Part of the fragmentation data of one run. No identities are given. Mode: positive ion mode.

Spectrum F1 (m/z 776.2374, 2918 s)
strong (>30%): 223.0625 299.0611 355.0685 356.0688 371.0994 429.0868
medium (5-30%): 149.0443 167.0552 225.0450 281.0502 285.0074 297.0807 298.0829 300.0612 341.0174 357.0680 358.0632 359.0273 360.0288 372.1009 373.0962 415.0347 430.0869 431.0846 445.1173 446.1163 447.1157 503.1049

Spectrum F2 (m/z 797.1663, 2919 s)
strong (>30%): 797.1550
medium (5-30%): 226.9552 285.0276 359.0504 362.9281 372.1045 374.0939 433.0692 467.0976 498.9021 540.0790 540.9064 541.1131 795.5216

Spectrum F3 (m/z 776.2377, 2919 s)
strong (>30%): 223.0624 299.0607 355.0684 356.0683 371.0995 372.1001
medium (5-30%): 221.0824 225.0434 239.0915 266.9983 281.0497 285.0055 297.0801 298.0838 300.0610 341.0173 357.0666 359.0276 360.0251 373.0972 415.0311 429.0856 430.0878 431.0820 445.1163 446.1208 447.1138 503.1024

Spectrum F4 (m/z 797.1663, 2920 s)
strong (>30%): 797.1559
medium (5-30%): 133.0811 184.0696 226.9488 285.0342 359.0633 467.0947 541.1208
weak (<5%): 221.1425 295.9429 459.2354 661.4438 666.5795 781.6375

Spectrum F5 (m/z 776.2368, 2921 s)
strong (>30%): 223.0626 297.0800 299.0595 355.0678 356.0695 371.0989 429.0857
medium (5-30%): 149.0441 224.0619 281.0484 285.0080 298.0817 300.0637 301.0592 341.0148 342.0161 357.0669 359.0263 360.0273 361.0241 372.0994 373.0969 415.0339 430.0866 431.0865 445.1162 446.1185 503.1039

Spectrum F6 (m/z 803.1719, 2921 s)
strong (>30%): 285.0350 359.0540 360.0534 467.0986 541.1151 542.1173
medium (5-30%): 226.9487 361.0512 433.0669 468.0980 469.0943 470.0935 543.1159 544.1146 615.1336 799.1600
weak (<5%): 286.0374 287.0336 362.0519 430.9137 545.1075 800.1479 801.1475

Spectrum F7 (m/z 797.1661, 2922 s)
strong (>30%): 359.0534 541.1144
medium (5-30%): 120.9914 158.9616 160.9659 194.9989 226.9483 242.9224 285.0405 291.2690 300.0584 421.9274 430.9193 467.0974 787.3110 793.5795 794.5538 795.2186

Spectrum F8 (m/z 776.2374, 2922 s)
strong (>30%): 223.0621 299.0586 355.0674 356.0667 371.0984
medium (5-30%): 224.0628 281.0498 282.0497 285.0069 297.0806 298.0800 300.0620 341.0174 357.0657 359.0261 360.0258 372.0985 373.0949 415.0351 429.0865 430.0840 431.0843 445.1159 446.1190 447.1153
weak (<5%): 225.0416 358.0636 374.0923

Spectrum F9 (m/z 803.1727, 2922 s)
strong (>30%): 359.0551 467.0982 468.1005 541.1167
medium (5-30%): 211.0172 285.0365 286.0338 360.0550 361.0510 433.0755 469.0969 542.1164 543.1163 800.1545
weak (<5%): 213.0155 226.9477 287.0338 362.0522 470.0998 544.1120 545.1165 615.1347 616.1326 801.1516

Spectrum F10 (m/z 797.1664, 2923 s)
strong (>30%): 359.0547 467.0933 541.1136
medium (5-30%): 184.0690 226.9480 232.0968 270.9659 285.0355 291.1942 415.0369 521.1436 615.1332 791.2050 794.5449 794.5897 795.2065

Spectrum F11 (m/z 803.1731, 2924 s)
strong (>30%): 285.0359 359.0542 467.0985 541.1160
medium (5-30%): 226.9521 286.0360 360.0532 361.0499 433.0702 468.0973 469.0984 470.0981 542.1183 543.1141 544.1143 616.1378 800.1503 801.1495
weak (<5%): 287.0348 471.0941 617.1312

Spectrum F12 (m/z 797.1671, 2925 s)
strong (>30%): 226.9470 285.0384 299.0713 359.0569 361.0035 467.1003 541.1091
medium (5-30%): 433.0711 499.4820 541.1740 665.5425 793.3938 793.5432 794.5400

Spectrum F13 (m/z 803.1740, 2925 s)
strong (>30%): 285.0354 359.0544 360.0570 467.0986 468.0997 541.1171 542.1169
medium (5-30%): 211.0187 286.0372 361.0526 362.0558 469.0977 543.1168 544.1167 615.1324 800.1536 801.1556
weak (<5%): 136.9991 226.9509 287.0317 377.0609 413.2643 433.0713 470.0965 616.1437 799.1540 803.1714

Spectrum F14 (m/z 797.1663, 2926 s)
strong (>30%): 797.1567
medium (5-30%): 226.9492 285.0394 359.0533 467.1050 541.1145 794.5485
weak (<5%): 158.9648 242.9165 293.2204 433.0736 472.9048 477.2106 659.3843 793.5399 795.4847

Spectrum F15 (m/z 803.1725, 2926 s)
strong (>30%): 359.0547 467.0983 541.1163 542.1165
medium (5-30%): 211.0187 285.0354 286.0351 360.0550 361.0530 468.1000 469.0966 543.1149 544.1201 615.1373 800.1451
weak (<5%): 137.0001 287.0333 413.2604 433.0740 470.0942 616.1305 801.1503

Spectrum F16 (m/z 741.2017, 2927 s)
strong (>30%): 149.0445 281.0487 299.0598 300.0602 359.0261 415.0334
medium (5-30%): 147.0649 167.0530 207.0351 221.0843 225.0415 239.0937 282.0487 283.0472 285.0095 301.0585 341.0170 342.0173 355.0671 356.0683 357.0647 360.0286 361.0212 416.0313 417.0327 418.0334 429.0844 431.0811

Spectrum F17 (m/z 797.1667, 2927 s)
strong (>30%): 797.1559
medium (5-30%): 285.0345 359.0516 467.0980 541.1215 794.5391
weak (<5%): 270.9862 301.0625 512.2953 541.0497 793.5529

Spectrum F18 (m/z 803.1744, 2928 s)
strong (>30%): 359.0555 467.0995 541.1165 542.1177
medium (5-30%): 137.0001 285.0370 286.0381 360.0554 361.0540 413.2625 468.1009 469.0991 543.1154 544.1186 800.1617
weak (<5%): 211.0169 287.0342 362.0533 377.0705 433.0715 470.0929 471.0935 615.1346 616.1426 799.1558 801.1457 803.1657

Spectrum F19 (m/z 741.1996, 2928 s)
strong (>30%): 149.0439 281.0501 299.0606 300.0594 355.0678 359.0266 415.0339
medium (5-30%): 147.0645 167.0544 207.0300 221.0822 223.0616 225.0411 239.0927 282.0484 283.0472 295.1053 301.0582 341.0153 342.0163 356.0676 357.0649 360.0268 361.0212 416.0325 417.0340 429.0872 430.0876

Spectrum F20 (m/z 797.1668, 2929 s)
strong (>30%): 797.1581
medium (5-30%): 135.0003 285.0365 359.0558 385.0413 393.0798 467.0948 541.1136 541.2212 550.9882
weak (<5%): 136.9976 167.0519 303.0543 413.2569 413.2708 615.1358 657.3668 666.6111 739.5373 795.5776

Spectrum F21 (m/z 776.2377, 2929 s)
strong (>30%): 223.0634 299.0610 355.0686 356.0691 371.1001 372.0999 429.0870
medium (5-30%): 149.0455 281.0508 285.0097 297.0812 298.0824 300.0607 341.0153 357.0666 358.0667 359.0269 360.0259 373.0969 415.0345 430.0887 431.0847 445.1175 446.1169 447.1151 503.1024 504.1027
weak (<5%): 342.0165

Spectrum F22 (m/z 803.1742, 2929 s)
strong (>30%): 359.0555 360.0559 467.0992 541.1173 542.1179
medium (5-30%): 211.0177 285.0357 361.0527 413.2651 433.0740 468.0988 469.1006 470.0995 543.1166 544.1132 615.1367 801.1596
weak (<5%): 226.9485 286.0374 287.0304 545.1113 799.1577 800.1561

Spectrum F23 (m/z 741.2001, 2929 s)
strong (>30%): 281.0482 299.0605 359.0266
medium (5-30%): 147.0650 149.0438 167.0539 207.0303 221.0846 225.0414 239.0946 282.0496 285.0089 300.0607 301.0587 341.0156 344.9747 355.0671 356.0701 357.0638 360.0265 361.0250 415.0357 416.0343 417.0298 429.0865 430.0875 503.1054 505.1017

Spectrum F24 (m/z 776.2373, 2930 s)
strong (>30%): 223.0633 355.0690 356.0692 371.0996 429.0866
medium (5-30%): 149.0432 167.0560 224.0642 281.0497 282.0507 285.0080 297.0808 298.0810 299.0614 300.0644 341.0164 357.0660 358.0682 359.0263 372.1010 373.0959 430.0869 431.0851 445.1200 446.1169 447.1150 503.1031
weak (<5%): 360.0295

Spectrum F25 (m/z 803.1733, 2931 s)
strong (>30%): 285.0364 359.0557 467.0989 468.1022 541.1179 542.1190
medium (5-30%): 286.0380 287.0329 360.0557 361.0528 413.2628 433.0720 469.0969 470.0952 543.1164 544.1171 615.1404
weak (<5%): 211.0170 362.0577 799.1569 800.1479 801.1479 803.1655

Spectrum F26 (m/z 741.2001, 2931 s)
strong (>30%): 149.0439 239.0950 281.0498 299.0604 300.0612 355.0687 359.0257 415.0358
medium (5-30%): 147.0645 167.0540 221.0837 225.0432 240.0939 282.0511 283.0481 301.0585 341.0190 342.0139 344.9715 345.9754 356.0701 357.0656 360.0256 361.0264 416.0351 417.0332 429.0857 430.0859

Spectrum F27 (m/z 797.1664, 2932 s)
strong (>30%): 797.1562
medium (5-30%): 226.9564 285.0388 359.0164 359.0576 467.1072 541.1207 794.5645
weak (<5%): 210.1794 242.9326 413.2782 795.5581

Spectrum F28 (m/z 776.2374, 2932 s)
strong (>30%): 223.0632 299.0607 355.0687 356.0699 371.1000 429.0870
medium (5-30%): 149.0450 224.0636 281.0503 282.0490 297.0812 298.0816 300.0593 341.0163 342.0167 357.0669 359.0259 360.0266 372.1005 373.0980 415.0353 430.0873 431.0844 445.1181 446.1197 503.1076 504.1053
weak (<5%): 285.0087

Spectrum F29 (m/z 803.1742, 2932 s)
strong (>30%): 359.0558 360.0571 467.1002 541.1190 542.1177
medium (5-30%): 285.0374 286.0389 361.0548 413.2631 468.1031 469.0981 470.0951 543.1165 544.1149 803.1636
weak (<5%): 136.9988 287.0309 362.0532 433.0732 434.0704 471.0912 615.1304 799.1532 800.1585

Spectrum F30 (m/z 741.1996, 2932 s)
strong (>30%): 299.0608 355.0695 359.0278 415.0350
medium (5-30%): 147.0642 149.0443 167.0550 207.0327 221.0834 225.0423 239.0943 240.0971 281.0505 282.0515 300.0628 301.0578 341.0152 342.0145 344.9777 356.0695 357.0681 360.0285 361.0218 416.0371 417.0369 429.0881 430.0872 503.1040

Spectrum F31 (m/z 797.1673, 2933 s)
strong (>30%): 797.1602
medium (5-30%): 226.9478 285.0384 359.0555 404.7054 467.1048 541.1167
weak (<5%): 211.0278 235.1339 270.9738 299.0698 393.0793 447.1228 467.0419 498.9019 781.3843 793.5663 794.5767

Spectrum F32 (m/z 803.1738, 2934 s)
strong (>30%): 285.0372 359.0562 467.1007 541.1184 542.1213
medium (5-30%): 286.0385 360.0566 361.0542 413.2655 468.1024 469.0989 470.0984 543.1183 544.1161 615.1296 800.1619 801.1562
weak (<5%): 211.0195 287.0323 393.0776 414.2684 433.0756 471.0932 545.1111 616.1412 799.1517 803.1704

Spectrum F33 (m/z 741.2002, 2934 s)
strong (>30%): 281.0500 299.0609 355.0698 359.0273 415.0345
medium (5-30%): 147.0658 149.0442 167.0547 207.0312 221.0843 222.0837 225.0418 239.0941 282.0506 300.0614 301.0585 341.0181 342.0150 344.9761 356.0688 357.0682 360.0284 361.0256 416.0323 417.0348 429.0877 430.0884 503.1082

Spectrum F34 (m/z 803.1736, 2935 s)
strong (>30%): 285.0384 359.0564 360.0572 467.0999 541.1201 542.1179
medium (5-30%): 286.0375 361.0534 413.2633 468.0990 469.1003 470.0982 543.1198 544.1161 615.1382
weak (<5%): 136.9991 211.0177 226.9538 287.0356 362.0526 414.2704 433.0731 545.1166 799.1549 800.1601 801.1534

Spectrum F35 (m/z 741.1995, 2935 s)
strong (>30%): 281.0506 299.0618 300.0622 355.0688 359.0283 415.0352
medium (5-30%): 147.0646 149.0447 150.0479 167.0545 221.0837 225.0431 239.0939 240.0942 282.0492 283.0505 285.0089 301.0584 341.0152 342.0201 356.0704 360.0295 361.0229 416.0371 417.0350 429.0885 430.0885 431.0856

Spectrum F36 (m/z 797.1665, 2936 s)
strong (>30%): 797.1621
medium (5-30%): 285.0295 359.0555 467.0981 472.9135 541.1210
weak (<5%): 132.1040 184.0721 192.0998 270.9759 413.2628 417.0346 515.3621 666.5618 684.1769 715.3926 793.5451

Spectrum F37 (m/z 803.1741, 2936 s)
strong (>30%): 359.0569 360.0562 467.1001 541.1189 542.1191
medium (5-30%): 285.0375 286.0397 361.0560 413.2635 433.0742 468.1010 469.1005 470.1029 543.1181 544.1182 801.1580
weak (<5%): 211.0170 287.0370 362.0524 414.2680 615.1359 616.1447 799.1497 800.1595 803.1710

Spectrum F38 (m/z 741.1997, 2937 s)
strong (>30%): 281.0504 299.0624 359.0277
medium (5-30%): 147.0656 149.0440 167.0557 221.0854 225.0436 226.0421 239.0950 240.0929 282.0534 300.0631 301.0586 341.0166 355.0693 356.0698 357.0683 360.0298 361.0262 415.0344 416.0372 417.0319 429.0893 430.0865
weak (<5%): 285.0085 342.0201 344.9746

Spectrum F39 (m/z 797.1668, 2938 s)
strong (>30%): 797.1605
medium (5-30%): 211.0311 359.0543 467.1006 467.1459 541.1193
weak (<5%): 285.0424 355.0723 373.0885 615.1292 689.1376 794.5019 794.5604

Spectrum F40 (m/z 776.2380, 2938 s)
strong (>30%): 223.0633 299.0621 355.0702 356.0702 371.1001 429.0879
medium (5-30%): 149.0452 225.0448 281.0504 282.0497 285.0108 297.0827 300.0634 341.0179 342.0174 357.0665 359.0269 360.0284 372.1013 373.0981 415.0364 430.0890 431.0837 445.1185 446.1205
weak (<5%): 224.0647 298.0833 503.1068

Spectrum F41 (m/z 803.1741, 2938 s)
strong (>30%): 359.0570 467.1024 541.1195
medium (5-30%): 285.0383 360.0563 361.0556 413.2663 433.0761 468.1026 469.1013 542.1221 543.1199 544.1185
weak (<5%): 136.9983 211.0189 226.9527 286.0377 287.0332 362.0531 393.0853 470.0991 615.1423 616.1456 800.1570 801.1561 803.1688

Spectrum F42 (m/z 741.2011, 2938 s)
strong (>30%): 281.0508 299.0616 355.0685 359.0295 415.0349
medium (5-30%): 147.0655 149.0444 167.0549 207.0325 221.0840 223.0766 225.0435 226.0447 239.0952 282.0505 283.0478 300.0618 301.0597 341.0182 343.0172 356.0718 360.0275 361.0236 416.0382 417.0314 418.0375 429.0906 430.0854

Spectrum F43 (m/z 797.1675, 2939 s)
strong (>30%): 797.1620
medium (5-30%): 285.0352 299.0558 321.9774 359.0510 362.9237 433.0896 541.1160 794.5587
weak (<5%): 226.9517 281.0560 310.9138 450.1225 467.0950 517.3914 526.2713 542.1127 661.2958

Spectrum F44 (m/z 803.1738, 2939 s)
strong (>30%): 285.0370 359.0562 360.0583 467.1005 541.1205 542.1217
medium (5-30%): 136.9996 286.0405 361.0535 413.2670 433.0745 468.1013 469.1020 470.1023 543.1161 544.1212 616.1357 799.1474 800.1680 801.1561 803.1624
weak (<5%): 158.9651 287.0366 362.0565 377.0649 414.2707 434.0739 545.1133

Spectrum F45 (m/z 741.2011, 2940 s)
strong (>30%): 239.0952 281.0512 299.0623 355.0701 359.0285 415.0353 429.0877
medium (5-30%): 147.0655 149.0444 167.0541 221.0847 225.0429 240.0970 282.0522 300.0615 301.0592 341.0183 342.0155 344.9753 356.0725 357.0685 360.0315 361.0286 416.0374 417.0313 430.0872 503.1053 504.1046

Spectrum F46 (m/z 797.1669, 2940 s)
strong (>30%): 797.1602
medium (5-30%): 225.0671 285.0370 359.0607 541.1215 795.5704
weak (<5%): 136.0225 158.9601 176.9744 239.0964 270.9810 283.1233 286.7010 377.0513 433.0878 467.0997 503.1045 549.1486 788.9525 794.1663

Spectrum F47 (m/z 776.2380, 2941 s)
strong (>30%): 223.0638 299.0631 355.0699 356.0704 371.1017 429.0887
medium (5-30%): 224.0634 281.0513 282.0530 297.0820 298.0831 300.0631 341.0165 342.0183 357.0684 359.0296 372.1018 373.0977 415.0366 430.0897 431.0854 445.1187 446.1228 447.1185 503.1062
weak (<5%): 239.0955 285.0124 358.0669

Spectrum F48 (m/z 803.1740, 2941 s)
strong (>30%): 285.0380 359.0564 360.0563 467.1013 468.1025 541.1208 542.1203
medium (5-30%): 286.0394 287.0396 361.0542 413.2643 433.0764 469.0983 470.0986 543.1191 544.1191 545.1215 800.1581 801.1597
weak (<5%): 211.0187 226.9501 362.0574 414.2732 434.0789 615.1409 616.1381 803.1727

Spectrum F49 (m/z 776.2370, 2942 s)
strong (>30%): 223.0630 299.0611 355.0701 356.0699 371.1011
medium (5-30%): 149.0439 281.0495 282.0515 297.0828 298.0826 300.0617 341.0158 357.0690 359.0277 360.0279 372.1021 373.0980 415.0368 429.0882 430.0872 431.0852 445.1187 446.1198 503.1065
weak (<5%): 224.0632 225.0454 285.0080 447.1221

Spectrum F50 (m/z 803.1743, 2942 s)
strong (>30%): 285.0381 359.0561 360.0564 467.1011 541.1181 542.1204 543.1179
medium (5-30%): 286.0406 287.0406 361.0555 362.0575 413.2633 468.1013 469.1000 470.1024 544.1178 800.1542 801.1547
weak (<5%): 393.0837 433.0752 615.1408

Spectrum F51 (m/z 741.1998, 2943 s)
strong (>30%): 149.0451 281.0513 299.0615 359.0278
medium (5-30%): 147.0641 150.0447 167.0551 221.0841 225.0430 239.0948 282.0502 283.0490 285.0067 300.0629 301.0600 341.0165 342.0187 355.0688 356.0713 360.0294 361.0260 415.0368 416.0360 417.0313 429.0881 431.0865 503.1068 504.1097

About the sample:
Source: Pseudomonas aeruginosa
Instrument: maXis
Preparation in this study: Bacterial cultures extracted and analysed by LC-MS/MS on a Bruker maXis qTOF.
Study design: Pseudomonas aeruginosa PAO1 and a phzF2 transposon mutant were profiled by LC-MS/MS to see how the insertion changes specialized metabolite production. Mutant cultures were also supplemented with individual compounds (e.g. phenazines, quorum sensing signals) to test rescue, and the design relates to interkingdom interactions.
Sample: genotype: phzF2 transposon insertion mutant; treatment: Pseudomonas quinolone signal; strain: PAO1 phzF2 transposon mutant
Project: Paeruginosa PAO1 - PhzF2 metabolomics
